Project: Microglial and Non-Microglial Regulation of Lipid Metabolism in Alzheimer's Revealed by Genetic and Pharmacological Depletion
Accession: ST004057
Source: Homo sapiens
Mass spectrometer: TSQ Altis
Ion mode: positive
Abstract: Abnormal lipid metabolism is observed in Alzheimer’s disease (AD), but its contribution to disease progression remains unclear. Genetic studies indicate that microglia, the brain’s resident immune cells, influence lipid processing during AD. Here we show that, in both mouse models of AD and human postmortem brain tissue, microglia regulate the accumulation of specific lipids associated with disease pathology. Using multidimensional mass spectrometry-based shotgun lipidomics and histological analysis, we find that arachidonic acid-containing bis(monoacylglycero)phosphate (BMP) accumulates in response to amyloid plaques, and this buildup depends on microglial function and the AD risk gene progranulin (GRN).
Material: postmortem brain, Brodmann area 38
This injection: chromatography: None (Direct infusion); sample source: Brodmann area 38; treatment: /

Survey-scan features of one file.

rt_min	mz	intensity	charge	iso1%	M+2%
6.17	689.3	1.3e6	-	-	-
6.17	691.6	9.4e5	-	-	-
6.17	686.1	5.8e5	-	-	-
6.17	685.2	4.2e5	-	-	-
6.17	804.0	4.0e5	-	-	-
6.19	718.8	7.7e5	-	-	-
6.19	709.3	7.7e5	-	-	-
6.19	673.9	6.5e5	-	-	-
6.19	778.9	5.1e5	-	-	-
6.20	693.3	5.9e5	-	-	-
6.20	638.3	5.6e5	-	-	-
6.20	633.7	5.4e5	-	-	-
6.20	823.9	4.6e5	-	-	-
6.20	851.8	4.0e5	-	-	-
6.21	753.6	7.5e5	-	-	-
6.21	762.9	5.8e5	-	-	-
6.21	627.4	4.3e5	-	-	-
6.21	672.3	4.0e5	-	-	-
6.21	602.4	3.9e5	-	-	-
6.23	763.3	6.3e5	-	-	-
6.23	630.0	6.1e5	-	-	-
6.23	744.8	4.7e5	1	74	-
6.23	847.8	4.6e5	-	-	-
6.23	714.9	4.1e5	-	-	-
6.23	824.8	4.0e5	-	-	-
6.24	660.3	8.2e5	-	-	-
6.24	621.1	7.7e5	-	-	-
6.24	776.6	6.4e5	1	66	-
6.24	689.7	5.2e5	-	-	-
6.24	676.8	5.1e5	-	-	-
6.24	658.0	4.9e5	-	-	-
6.24	883.7	4.2e5	-	-	-
6.24	909.3	3.8e5	-	-	-
6.25	742.5	5.5e5	-	-	-
6.25	760.3	5.3e5	-	-	-
6.25	858.7	3.7e5	-	-	-
6.27	616.8	5.5e5	-	-	-
6.27	612.6	4.6e5	-	-	-
6.27	642.4	4.6e5	-	-	-
6.28	720.0	8.5e5	-	-	-
6.28	865.4	4.3e5	-	-	-
6.29	722.1	5.6e5	-	-	-
6.29	719.7	5.6e5	-	-	-
6.29	934.6	3.9e5	-	-	-
6.31	605.3	1.0e6	-	-	-
6.31	754.8	5.9e5	-	-	-
6.31	715.7	5.8e5	1	64	-
6.31	773.8	4.1e5	-	-	-
6.31	811.7	3.8e5	-	-	-
6.32	684.3	8.1e5	-	-	-
6.32	645.0	6.7e5	-	-	-
6.32	656.0	6.3e5	-	-	-
6.32	675.6	5.7e5	-	-	-
6.32	917.9	4.9e5	-	-	-
6.32	624.4	4.4e5	-	-	-
6.32	667.3	4.0e5	-	-	-
6.33	704.9	8.3e5	1	53	-
6.33	655.2	6.2e5	-	-	-
6.33	621.4	5.9e5	-	-	-
6.33	614.4	5.5e5	-	-	-
6.33	703.2	4.5e5	-	-	-
6.33	773.1	4.1e5	-	-	-
6.33	961.6	3.9e5	-	-	-
6.35	605.0	6.3e5	-	-	-
6.35	941.1	5.1e5	-	-	-
6.35	845.9	4.4e5	-	-	-
6.35	611.6	4.2e5	-	-	-
6.36	797.4	6.6e5	-	-	-
6.36	611.2	5.5e5	-	-	-
6.37	802.3	7.9e5	-	-	-
6.37	719.2	5.2e5	-	-	-
6.37	655.3	5.1e5	-	-	-
6.37	749.9	4.8e5	-	-	-
6.37	851.6	3.8e5	-	-	-
6.37	743.9	3.7e5	-	-	-
6.39	665.3	6.5e5	-	-	-
6.39	723.9	5.6e5	-	-	-
6.39	603.1	5.6e5	-	-	-
6.39	663.8	5.1e5	-	-	-
6.39	630.2	5.1e5	-	-	-
6.39	679.1	4.9e5	-	-	-
6.39	673.1	4.4e5	-	-	-
6.39	900.6	4.0e5	-	-	-
6.40	613.4	7.1e5	-	-	-
6.40	893.0	5.1e5	-	-	-
6.40	686.6	5.1e5	-	-	-
6.41	774.7	8.7e5	-	-	-
6.41	669.8	8.3e5	-	-	-
6.41	784.0	5.1e5	-	-	-
6.41	940.6	3.8e5	-	-	-
6.43	694.4	1.3e6	-	-	-
6.43	715.2	5.1e5	-	-	-
6.43	710.1	4.8e5	-	-	-
6.43	900.3	4.7e5	-	-	-
6.43	743.2	4.3e5	-	-	-
6.43	777.9	4.1e5	-	-	-
6.43	771.9	3.8e5	-	-	-
6.44	700.3	8.5e5	-	-	-
6.44	782.5	8.2e5	-	-	-
6.44	692.8	5.9e5	-	-	-
